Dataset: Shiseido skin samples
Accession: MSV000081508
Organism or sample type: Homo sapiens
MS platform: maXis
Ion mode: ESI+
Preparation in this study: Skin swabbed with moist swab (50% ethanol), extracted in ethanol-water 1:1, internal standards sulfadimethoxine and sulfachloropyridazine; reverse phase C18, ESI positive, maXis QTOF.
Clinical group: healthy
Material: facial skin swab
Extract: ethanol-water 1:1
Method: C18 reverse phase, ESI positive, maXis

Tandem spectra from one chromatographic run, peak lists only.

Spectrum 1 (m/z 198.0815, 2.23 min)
> 100.9922:28
> 110.0329:23
> 126.0401:30
> 127.0747:26
> 132.0413:21
> 134.1262:8
> 145.0159:17
> 145.0521:119
> 152.0625:20
> 154.0545:136
> 156.9585:22
> 167.0675:19
> 175.0199:42
> 176.0692:266
> 176.9783:15
> 178.0647:9
> 189.0789:23
> 198.0822:999

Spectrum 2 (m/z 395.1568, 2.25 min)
> 173.0491:74
> 196.0443:48
> 206.8849:76
> 207.0539:85
> 212.9147:58
> 219.0348:115
> 219.0611:113
> 225.0062:98
> 234.0755:76
> 263.0819:164
> 287.0464:120
> 316.9108:67
> 329.0104:91
> 334.1346:83
> 351.1241:43
> 354.8709:89
> 365.8418:58
> 374.8690:70
> 395.1611:999

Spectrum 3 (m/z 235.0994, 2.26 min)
> 87.0425:50
> 119.0354:58
> 122.0568:14
> 132.0406:43
> 136.0478:97
> 160.0545:46
> 161.0559:47
> 167.0617:43
> 170.9698:19
> 182.0704:112
> 189.0476:64
> 191.0625:38
> 193.1356:65
> 194.0369:18
> 198.0831:63
> 198.9269:45
> 198.9521:47
> 204.0802:113
> 206.1890:35
> 206.9856:53
> 207.0267:46
> 207.0485:60
> 209.0873:61
> 211.0101:35
> 213.0885:243
> 217.0571:30
> 219.0565:200
> 235.1024:999

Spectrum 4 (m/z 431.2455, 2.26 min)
> 101.0578:245
> 102.0577:105
> 133.0842:214
> 145.0909:131
> 163.0966:199
> 201.1563:200
> 207.1042:95
> 207.1269:106
> 219.1201:233
> 237.1263:115
> 239.1460:110
> 251.0703:91
> 255.1426:95
> 264.0764:102
> 270.1555:108
> 277.0922:131
> 296.8634:100
> 300.0043:98
> 310.0798:134
> 357.1997:94
> 362.8701:94
> 387.2251:209
> 395.1572:119
> 403.8981:136
> 408.9573:123
> 410.3591:130
> 429.2574:267
> 431.2447:999

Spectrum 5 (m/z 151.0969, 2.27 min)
> 118.0090:999
> 122.0804:424
> 127.0084:691
> 132.8676:266
> 134.0022:441
> 135.0985:600
> 146.0293:600
> 151.0984:558

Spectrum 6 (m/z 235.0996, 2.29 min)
> 101.0773:84
> 154.0536:85
> 160.0542:189
> 167.0677:70
> 173.0830:71
> 176.0721:98
> 182.0686:247
> 205.0309:36
> 207.0515:120
> 209.0605:58
> 213.0816:82
> 217.1010:66
> 217.7462:11
> 219.0525:89
> 233.1535:47
> 235.1004:999

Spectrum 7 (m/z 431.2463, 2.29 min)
> 101.0586:294
> 104.0712:69
> 107.0713:72
> 123.0664:89
> 133.0880:87
> 145.0873:90
> 152.0976:77
> 157.0469:58
> 177.1036:55
> 225.1285:79
> 238.1377:74
> 251.1663:83
> 264.1481:61
> 269.1533:59
> 295.1801:71
> 316.9785:76
> 325.1873:75
> 327.2018:59
> 351.1311:60
> 352.2193:62
> 366.1501:120
> 368.8858:129
> 389.9000:55
> 395.1570:190
> 396.1534:85
> 412.2335:83
> 413.2154:72
> 431.2498:999

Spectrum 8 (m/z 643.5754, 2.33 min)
> 161.0649:117
> 174.0692:42
> 183.0780:999
> 183.1120:36
> 199.1933:32
> 413.8974:31
> 566.6363:34

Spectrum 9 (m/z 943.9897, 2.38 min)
> 136.1687:10
> 147.8595:10
> 157.8707:18
> 297.0320:45
> 301.1524:18
> 353.9229:38
> 424.3479:14
> 426.0677:17
> 430.1180:30
> 451.4921:62
> 456.7888:35
> 487.0745:31
> 591.6949:59
> 621.9438:22
> 700.7415:46
> 721.6411:34
> 785.5971:19
> 789.9787:67
> 809.9267:48
> 810.8730:57
> 832.7642:11
> 889.6224:40
> 902.0654:49
> 920.6899:28
> 941.9775:45
> 943.9951:999

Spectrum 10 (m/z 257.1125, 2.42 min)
> 133.0894:41
> 152.9569:5
> 154.0566:68
> 157.0811:11
> 160.0565:24
> 167.0636:41
> 171.0303:22
> 177.0191:23
> 182.0664:110
> 189.0496:16
> 189.0844:21
> 190.1225:43
> 193.1336:23
> 204.0832:146
> 204.8701:6
> 205.2295:14
> 206.9883:28
> 218.9511:18
> 219.0424:17
> 231.0519:20
> 232.9711:44
> 234.9492:30
> 237.0632:26
> 239.1488:116
> 241.1495:26
> 257.1140:999

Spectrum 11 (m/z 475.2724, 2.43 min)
> 89.0616:43
> 99.0474:64
> 101.0625:72
> 133.0857:136
> 145.0880:172
> 163.0955:234
> 164.0980:53
> 177.1082:78
> 189.1166:85
> 207.1218:150
> 219.1172:127
> 225.1902:51
> 248.0538:88
> 295.1744:41
> 295.8804:90
> 305.0546:42
> 310.8259:42
> 311.7953:91
> 336.9812:80
> 366.3047:68
> 415.9684:69
> 431.1689:56
> 438.2410:82
> 439.1257:43
> 448.8551:69
> 456.8640:56
> 473.5207:59
> 475.2744:999

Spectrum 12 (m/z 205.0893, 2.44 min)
> 139.0519:10
> 161.0639:163
> 183.0775:273
> 189.0434:53
> 205.0904:999

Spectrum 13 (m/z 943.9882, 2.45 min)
> 327.0815:43
> 345.9782:91
> 355.0093:137
> 371.2201:82
> 393.1954:65
> 396.0393:28
> 409.1737:82
> 429.0641:66
> 448.0391:40
> 463.1042:66
> 473.1622:156
> 483.4839:86
> 517.0031:120
> 535.1262:62
> 537.1286:103
> 561.4854:31
> 603.2178:79
> 607.7916:144
> 749.0197:90
> 751.0378:99
> 786.7794:76
> 823.5540:96
> 842.9230:99
> 904.0170:90
> 925.1501:39
> 926.1698:76
> 941.2939:57
> 943.9855:999

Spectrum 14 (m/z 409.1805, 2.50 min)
> 110.0598:97
> 126.0524:34
> 139.0319:64
> 143.8232:72
> 144.0530:31
> 152.0827:75
> 233.0720:67
> 251.0781:87
> 259.1349:82
> 275.1856:47
> 277.0890:40
> 318.8502:42
> 320.8861:86
> 341.8730:91
> 350.1904:71
> 362.2077:68
> 364.0150:39
> 365.1336:78
> 366.1219:66
> 370.8868:84
> 374.8492:43
> 388.9036:74
> 389.8559:98
> 392.0856:55
> 407.1869:373
> 409.1803:999

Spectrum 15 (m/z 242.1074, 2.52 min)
> 95.9986:13
> 145.0475:97
> 152.0571:53
> 153.0589:63
> 167.0626:376
> 174.1044:24
> 175.0259:32
> 189.0447:72
> 189.0783:70
> 193.0465:13
> 195.0517:29
> 198.2011:17
> 198.2383:20
> 206.1086:63
> 219.0553:73
> 220.0040:12
> 220.0737:23
> 220.0979:120
> 223.2808:54
> 224.1708:51
> 224.9811:34
> 225.0638:54
> 233.0694:44
> 237.0642:34
> 242.1106:999

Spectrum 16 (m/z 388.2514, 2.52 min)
> 97.0295:36
> 133.0858:159
> 177.1171:165
> 180.1032:109
> 191.0258:87
> 202.0999:73
> 210.0427:100
> 238.8690:71
> 253.0159:98
> 265.1672:108
> 269.1233:119
> 272.0221:93
> 283.1739:198
> 285.0410:93
> 310.9084:128
> 316.8465:134
> 332.8600:127
> 357.0572:103
> 359.3670:163
> 364.6611:138
> 370.8864:184
> 371.2249:999
> 372.0598:42
> 372.2292:133
> 377.2635:55

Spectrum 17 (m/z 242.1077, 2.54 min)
> 130.0578:79
> 145.0506:88
> 149.0930:55
> 152.0612:55
> 153.0206:63
> 154.0535:66
> 160.1655:30
> 165.0897:88
> 167.0663:220
> 173.1252:75
> 174.9829:16
> 176.0707:106
> 189.0807:128
> 195.0503:87
> 220.0969:208
> 223.0508:68
> 225.0218:44
> 227.1386:47
> 232.9750:27
> 242.1098:999

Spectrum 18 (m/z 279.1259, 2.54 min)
> 86.0948:132
> 106.9691:13
> 167.0363:80
> 167.0668:145
> 182.0718:135
> 189.0743:271
> 191.0500:58
> 204.0838:290
> 211.9593:86
> 215.8889:59
> 215.9632:87
> 218.9951:46
> 219.0469:42
> 226.0971:81
> 233.0688:62
> 236.0921:42
> 237.0638:84
> 237.1020:16
> 237.1852:18
> 244.9597:58
> 251.0849:75
> 257.1134:176
> 272.8872:41
> 277.1087:70
> 277.1866:68
> 279.1280:999

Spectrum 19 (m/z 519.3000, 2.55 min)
> 101.0712:139
> 133.0880:221
> 181.0446:121
> 189.1115:106
> 190.0852:103
> 190.1061:98
> 205.1135:99
> 251.0736:99
> 269.1623:89
> 304.9323:92
> 323.9820:90
> 324.8861:131
> 337.9390:92
> 357.1316:99
> 368.8626:108
> 395.2282:89
> 402.8748:126
> 408.8827:88
> 412.9703:90
> 438.8378:92
> 475.2812:90
> 480.4909:115
> 491.1272:158
> 498.4990:355
> 507.5023:498
> 507.9959:187
> 517.2522:161
> 519.2995:999

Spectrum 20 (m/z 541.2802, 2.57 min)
> 117.0911:37
> 154.0561:38
> 213.1244:40
> 233.0728:79
> 237.0312:40
> 303.0878:45
> 344.0744:38
> 369.8869:34
> 390.8922:35
> 395.4834:47
> 399.8153:40
> 412.1403:72
> 412.2922:79
> 426.1653:39
> 436.0278:85
> 440.7955:60
> 451.0669:34
> 451.4968:52
> 455.8221:45
> 464.5113:47
> 480.2397:57
> 483.2173:45
> 499.1852:40
> 507.5081:38
> 514.9865:45
> 516.5207:62
> 537.0052:40
> 541.2831:999

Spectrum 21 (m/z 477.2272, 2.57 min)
> 86.0954:206
> 89.0666:264
> 133.9695:190
> 150.0737:212
> 165.0519:219
> 165.9831:232
> 181.0603:183
> 186.9017:250
> 193.0625:574
> 209.1145:190
> 221.1348:268
> 227.1004:181
> 259.0828:290
> 281.1349:338
> 293.1323:215
> 318.1612:246
> 377.3497:185
> 410.8276:190
> 411.1394:286
> 415.2497:999
> 415.2960:183
> 416.2543:230
> 427.8713:224
> 439.2046:344
> 440.2067:255
> 449.9952:185
> 459.2120:407
> 477.2207:364

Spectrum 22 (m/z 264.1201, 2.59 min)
> 124.8438:15
> 124.9914:19
> 175.0286:19
> 177.1089:29
> 178.1200:8
> 189.0431:27
> 189.0778:26
> 201.0460:18
> 205.0395:24
> 207.0578:13
> 211.0853:28
> 220.0975:69
> 221.9184:16
> 235.0377:9
> 242.1067:186
> 246.0711:24
> 250.0904:21
> 264.1204:999

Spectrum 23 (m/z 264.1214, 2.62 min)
> 113.0376:75
> 116.0732:48
> 123.0417:66
> 127.0524:51
> 139.0488:81
> 145.0513:62
> 147.0060:58
> 148.0616:56
> 152.0624:53
> 154.0452:58
> 161.0765:61
> 163.0270:40
> 167.0616:133
> 174.0728:201
> 175.9559:19
> 176.0684:54
> 183.0798:84
> 189.0436:50
> 189.0742:150
> 190.0038:18
> 217.0792:46
> 219.0623:42
> 220.1042:80
> 231.1283:45
> 239.9155:45
> 240.9409:34
> 242.1105:180
> 264.1233:999

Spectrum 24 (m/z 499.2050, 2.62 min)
> 115.1148:115
> 132.0993:73
> 138.0646:120
> 159.1239:130
> 189.0382:80
> 233.0663:79
> 253.0047:115
> 259.0824:98
> 283.1354:79
> 286.1123:108
> 298.9332:170
> 301.1443:126
> 309.9190:127
> 312.9970:109
> 317.1239:115
> 330.9669:91
> 356.1815:81
> 362.9903:132
> 384.4592:113
> 386.8906:91
> 388.2410:95
> 390.8990:91
> 445.5230:112
> 453.1969:999
> 454.2071:401
> 455.1129:229
> 455.1980:142
> 496.2423:168

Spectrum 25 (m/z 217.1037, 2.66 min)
> 157.0848:64
> 162.9333:27
> 174.9733:44
> 199.1472:44
> 209.0669:105
> 215.2567:24
> 217.1038:999

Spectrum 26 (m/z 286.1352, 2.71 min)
> 89.0583:76
> 108.0451:213
> 156.0104:987
> 157.0116:91
> 158.0095:170
> 174.0739:75
> 189.0455:59
> 189.0782:121
> 197.0905:52
> 199.0648:55
> 211.0623:71
> 219.0542:79
> 220.9233:57
> 227.1046:81
> 233.0641:49
> 233.0989:64
> 242.1060:71
> 248.9410:49
> 252.0774:48
> 252.1245:51
> 259.0632:44
> 262.1068:76
> 264.1262:196
> 266.0763:51
> 269.1587:70
> 269.2620:67
> 280.0159:66
> 286.1345:999

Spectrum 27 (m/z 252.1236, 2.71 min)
> 107.1057:75
> 119.0266:108
> 120.0473:120
> 123.1169:86
> 143.1143:94
> 168.9243:122
> 180.9152:73
> 184.9396:180
> 193.0489:141
> 193.0689:250
> 197.0170:37
> 198.0922:77
> 198.9227:196
> 215.0774:177
> 215.1400:77
> 216.9456:192
> 217.9397:122
> 219.1185:98
> 220.0784:87
> 222.9170:173
> 234.9497:999
> 235.9481:135
> 240.8197:58
> 242.1141:106
> 248.9333:141
> 250.1147:133

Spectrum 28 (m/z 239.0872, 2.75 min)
> 133.0235:53
> 133.0849:154
> 162.0668:33
> 186.0954:40
> 193.0597:63
> 209.0742:40
> 220.0575:44
> 223.1347:31
> 239.0880:999

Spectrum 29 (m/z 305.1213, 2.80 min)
> 173.0568:115
> 186.0946:103
> 193.0565:92
> 202.1056:98
> 205.0713:115
> 207.0521:82
> 209.0732:95
> 224.0816:89
> 233.0665:208
> 237.0222:84
> 239.1429:102
> 248.0594:99
> 251.0739:73
> 259.0823:104
> 263.8997:69
> 267.1375:131
> 270.8904:59
> 277.0991:158
> 282.1203:999
> 282.9725:65
> 283.1245:76
> 284.1339:192
> 286.8719:125
> 289.0977:40
> 303.0325:99
> 303.1157:124
> 303.1506:155
> 303.1882:107

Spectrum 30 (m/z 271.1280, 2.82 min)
> 116.9182:225
> 142.0514:202
> 157.0411:80
> 183.0699:43
> 198.9387:163
> 212.0799:39
> 228.7651:54
> 234.9521:227
> 235.9511:210
> 236.9308:124
> 240.8846:165
> 242.9268:29
> 244.9087:239
> 249.1144:231
> 250.1223:258
> 251.9051:109
> 252.9630:132
> 253.1253:312
> 254.0335:124
> 257.9307:248
> 271.1294:999

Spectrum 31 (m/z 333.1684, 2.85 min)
> 107.0706:51
> 111.0425:37
> 133.0853:38
> 133.1042:58
> 133.9743:63
> 145.0776:46
> 147.0569:82
> 193.0661:32
> 196.0631:39
> 202.1043:32
> 211.1088:44
> 230.9295:37
> 248.1205:61
> 267.0689:38
> 287.1382:62
> 305.0739:33
> 308.1140:51
> 312.9385:68
> 314.9380:34
> 316.9349:59
> 317.1084:43
> 327.9197:33
> 330.1688:64
> 330.9548:43
> 331.0735:54
> 331.1727:143
> 331.6559:40
> 333.1698:999

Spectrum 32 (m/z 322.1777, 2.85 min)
> 88.0505:723
> 93.0733:567
> 123.1202:737
> 129.0520:545
> 146.0832:609
> 149.0381:496
> 165.0793:914
> 173.0776:588
> 189.1070:489
> 202.1027:999
> 209.0683:460
> 221.0602:531
> 226.9371:298
> 232.9339:588
> 233.0587:588
> 234.0745:369
> 260.9638:425
> 262.1381:524
> 269.9991:666
> 297.0021:418
> 297.1253:659
> 299.0100:369
> 307.1237:971
> 322.1771:772

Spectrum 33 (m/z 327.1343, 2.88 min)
> 89.0633:67
> 97.0641:96
> 123.0110:65
> 134.0864:55
> 155.0662:53
> 157.0798:54
> 173.0756:129
> 181.0468:137
> 207.0584:72
> 211.0399:158
> 233.0677:375
> 234.0716:91
> 241.0813:55
> 243.0356:112
> 249.0697:66
> 251.0759:190
> 252.0824:54
> 257.2472:58
> 267.0856:80
> 277.1021:112
> 279.1060:73
> 282.1186:61
> 304.1327:999
> 304.3107:75
> 305.0497:55
> 305.1348:124
> 314.1069:131
> 315.1019:73

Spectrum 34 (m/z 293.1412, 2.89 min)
> 89.0618:15
> 133.0865:23
> 142.0223:21
> 144.0755:22
> 147.0426:15
> 157.0845:145
> 158.0843:33
> 159.0644:46
> 161.0657:36
> 166.0988:29
> 189.0407:15
> 202.1017:18
> 212.0312:20
> 217.1213:15
> 218.1153:16
> 234.0692:16
> 245.0241:15
> 249.1167:63
> 251.0791:35
> 259.0807:17
> 271.1297:97
> 272.1320:29
> 277.0901:45
> 283.1668:27
> 284.1396:20
> 285.1585:17
> 287.0797:19
> 293.1426:999

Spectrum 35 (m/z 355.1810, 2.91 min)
> 89.0600:52
> 101.0573:17
> 132.0747:19
> 133.0847:20
> 174.0811:21
> 177.1105:18
> 195.0488:24
> 209.0573:18
> 210.9320:16
> 219.0578:31
> 219.0908:21
> 225.0625:24
> 237.0521:27
> 257.0385:19
> 274.8848:23
> 295.1799:14
> 302.8317:19
> 307.1459:17
> 310.1497:18
> 331.1752:29
> 331.2168:19
> 335.1360:25
> 339.2117:23
> 352.6728:27
> 353.1790:91
> 353.2955:16
> 353.6790:20
> 355.1832:999

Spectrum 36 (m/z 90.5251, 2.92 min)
> 88.0234:999

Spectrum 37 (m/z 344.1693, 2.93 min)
> 177.1096:44
> 181.0467:61
> 250.9493:33
> 254.1390:999
> 255.1414:105
> 259.7916:31
> 302.8893:34
> 307.1435:39
> 326.1593:75
> 327.2022:52
> 344.1706:291

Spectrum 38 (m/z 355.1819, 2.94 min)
> 169.0311:169
> 173.0497:173
> 191.0575:236
> 202.0453:79
> 205.0204:252
> 207.0518:95
> 219.0496:359
> 221.9982:192
> 223.0505:148
> 225.0674:164
> 277.0906:125
> 285.8842:164
> 290.8874:183
> 298.8556:127
> 303.8662:171
> 307.0104:153
> 307.0953:139
> 308.9125:141
> 309.1836:183
> 315.0213:173
> 319.0744:153
> 319.1663:192
> 334.1404:229
> 341.0364:153
> 349.1775:116
> 353.1828:123
> 353.2295:166
> 355.1842:999

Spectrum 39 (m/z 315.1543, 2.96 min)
> 89.0603:91
> 133.0878:69
> 134.0859:15
> 149.0588:40
> 150.0599:19
> 173.0752:16
> 174.0693:17
> 177.1145:24
> 188.1025:30
> 189.0419:43
> 196.0833:81
> 207.0551:42
> 210.1171:30
> 227.1020:18
> 233.0647:32
> 241.1081:17
> 249.1194:17
> 251.0764:34
> 262.1245:21
> 271.1282:61
> 277.0971:96
> 278.1006:15
> 284.1602:16
> 293.1405:134
> 296.1833:25
> 303.1085:18
> 307.1750:33
> 315.1551:999

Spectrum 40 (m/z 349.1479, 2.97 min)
> 143.0894:108
> 173.0526:108
> 181.0478:124
> 189.0423:242
> 202.1090:129
> 207.0603:268
> 208.0586:141
> 215.0535:126
> 216.0148:105
> 233.0634:118
> 234.9483:88
> 251.0839:348
> 258.1424:126
> 259.1188:105
> 260.1561:88
> 277.0948:211
> 285.3582:209
> 304.8676:106
> 315.1613:175
> 316.8574:88
> 321.1257:154
> 324.0239:108
> 326.0261:136
> 326.1448:999
> 326.6509:569
> 333.2861:108
> 347.1302:96
> 347.1601:114

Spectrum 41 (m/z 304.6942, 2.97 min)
> 89.0692:384
> 103.0846:253
> 117.0865:144
> 134.0262:131
> 163.0069:493
> 168.1049:633
> 177.1113:842
> 186.1139:384
> 191.9928:209
> 198.8990:257
> 207.0411:388
> 209.0672:336
> 210.0255:476
> 210.1168:702
> 211.0631:598
> 214.1043:999
> 227.0652:214
> 237.1248:52
> 254.1471:96
> 258.1328:270
> 259.1392:349
> 261.0849:450
> 283.0988:358
> 285.0695:428
> 285.2797:131
> 285.8901:306
> 289.1335:288
> 296.1887:554

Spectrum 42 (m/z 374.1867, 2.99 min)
> 89.0597:48
> 102.0877:50
> 133.0846:209
> 134.0882:87
> 145.0839:57
> 146.0597:68
> 157.0833:108
> 205.0859:68
> 207.0550:78
> 218.1015:59
> 234.1182:73
> 239.0934:50
> 239.1432:64
> 264.1005:49
> 267.2597:49
> 270.1325:73
> 296.0732:59
> 303.1224:58
> 305.1612:52
> 317.1570:92
> 327.1975:49
> 352.1673:89
> 353.1611:65
> 355.2401:56
> 356.8859:52
> 366.2046:67
> 366.7069:117
> 374.1854:999

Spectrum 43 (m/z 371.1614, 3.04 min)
> 123.1105:83
> 161.0811:70
> 189.0420:152
> 207.0565:380
> 209.1614:221
> 224.9461:101
> 233.0675:184
> 251.0778:98
> 254.0507:111
> 264.0940:101
> 269.0155:83
> 273.0687:103
> 277.0906:258
> 278.0981:165
> 298.0577:76
> 312.9206:69
> 321.1254:220
> 335.0220:74
> 337.1684:91
> 337.6784:96
> 338.1783:278
> 347.1346:148
> 348.1620:999
> 348.6655:457
> 349.1656:192
> 350.1541:112
> 352.9838:68
> 365.1434:151

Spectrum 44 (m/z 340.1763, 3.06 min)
> 181.0450:451
> 215.0647:346
> 220.0267:731
> 285.1574:562
> 290.8858:424
> 293.8967:431
> 295.1813:588
> 301.0403:300
> 310.9292:496
> 314.8345:464
> 325.3102:118
> 333.3919:575
> 337.7486:281
> 338.0924:333
> 338.1179:568
> 338.1743:731
> 338.2013:294
> 338.3453:209
> 340.1765:999

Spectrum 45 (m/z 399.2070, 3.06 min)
> 133.0808:157
> 157.0442:168
> 176.9937:280
> 200.8923:174
> 217.0857:101
> 221.1415:207
> 228.1062:353
> 229.1219:235
> 242.0101:170
> 292.9037:177
> 298.1977:157
> 311.9537:237
> 319.0901:183
> 327.8662:181
> 331.2089:140
> 332.0714:207
> 335.9731:155
> 353.6740:187
> 358.8823:159
> 361.0199:146
> 380.9983:125
> 383.1449:327
> 383.2691:153
> 389.2231:220
> 397.1491:112
> 397.1940:183
> 397.3263:170
> 399.2055:999

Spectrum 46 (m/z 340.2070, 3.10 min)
> 87.0477:55
> 89.0593:781
> 90.0624:85
> 91.0777:47
> 102.0680:44
> 124.0812:197
> 133.0859:999
> 134.0864:81
> 158.1200:47
> 159.0925:34
> 175.0955:127
> 177.1109:466
> 177.1356:85
> 178.1205:77
> 179.1212:67
> 199.1248:112
> 202.1000:43
> 221.1399:340
> 239.1468:78
> 265.1566:66
> 279.0935:61
> 283.1699:107
> 284.1753:35
> 302.9773:42
> 323.0980:54
> 327.2004:57
> 336.2592:45
> 338.1010:57

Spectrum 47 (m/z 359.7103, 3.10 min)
> 89.0594:669
> 133.0864:999
> 166.0874:123
> 174.0705:180
> 177.1131:494
> 188.1047:126
> 189.0440:289
> 196.0919:157
> 205.0898:225
> 209.0499:135
> 210.1170:313
> 227.0593:135
> 233.0688:233
> 261.1308:157
> 262.1222:247
> 263.0749:324
> 277.0971:200
> 283.1795:210
> 305.1517:212
> 310.1080:132
> 315.1589:166
> 321.1223:177
> 327.1955:133
> 331.2207:141
> 337.1686:246
> 351.1977:486
> 351.7007:490
> 358.1753:186

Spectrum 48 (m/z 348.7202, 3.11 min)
> 87.0498:103
> 89.0603:661
> 103.0416:94
> 107.0709:171
> 133.0846:999
> 146.0883:125
> 155.0977:215
> 175.0782:94
> 177.1115:327
> 188.1028:198
> 191.0561:122
> 193.0578:116
> 221.1412:168
> 232.1384:125
> 239.1463:148
> 243.1491:242
> 267.8548:119
> 269.9254:123
> 271.1139:95
> 274.8905:88
> 283.1746:182
> 290.1098:81
> 298.9822:158
> 321.9410:127
> 325.2002:88
> 327.1931:81
> 340.2094:153
> 340.7090:258

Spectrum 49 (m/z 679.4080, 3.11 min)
> 89.0593:237
> 133.0820:253
> 134.0898:176
> 175.0716:110
> 175.0937:120
> 177.1107:266
> 178.1123:150
> 184.0710:142
> 221.1367:189
> 239.1573:163
> 308.0744:133
> 353.2211:144
> 353.2393:131
> 371.2202:162
> 397.2437:303
> 452.1586:162
> 498.8749:159
> 512.7747:154
> 524.9508:110
> 548.5818:112
> 550.1396:125
> 576.0297:107
> 607.2302:162
> 609.3259:136
> 612.7377:110
> 640.9144:139
> 676.2876:149
> 679.4078:999

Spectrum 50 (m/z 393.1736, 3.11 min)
> 89.0580:130
> 99.0442:123
> 111.0462:240
> 143.0885:135
> 186.0928:159
> 228.1711:122
> 251.0812:120
> 251.1352:122
> 261.1096:118
> 277.0934:183
> 278.1750:123
> 281.8932:189
> 296.1498:165
> 300.0606:137
> 300.0911:185
> 302.1848:151
> 305.1614:154
> 306.9829:158
> 345.9017:192
> 347.9489:127
> 358.2176:123
> 359.7018:216
> 365.1916:135
> 370.1721:999
> 375.1820:159
> 391.0843:122
> 391.1310:123
> 391.2617:197

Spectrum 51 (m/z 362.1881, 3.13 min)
> 89.0599:315
> 90.0614:109
> 125.0829:90
> 133.0849:999
> 134.0851:94
> 169.1241:95
> 177.1150:258
> 194.1135:98
> 209.0454:82
> 219.1318:69
> 221.1332:65
> 221.1728:72
> 226.9185:54
> 239.1393:177
> 243.1507:99
> 245.0641:100
> 253.9494:69
> 263.0845:129
> 283.1766:173
> 296.1984:115
> 302.8890:83
> 309.1932:63
> 325.9081:61
> 327.2010:52
> 342.9301:49
> 348.3983:63
> 351.3783:81
> 360.2510:81
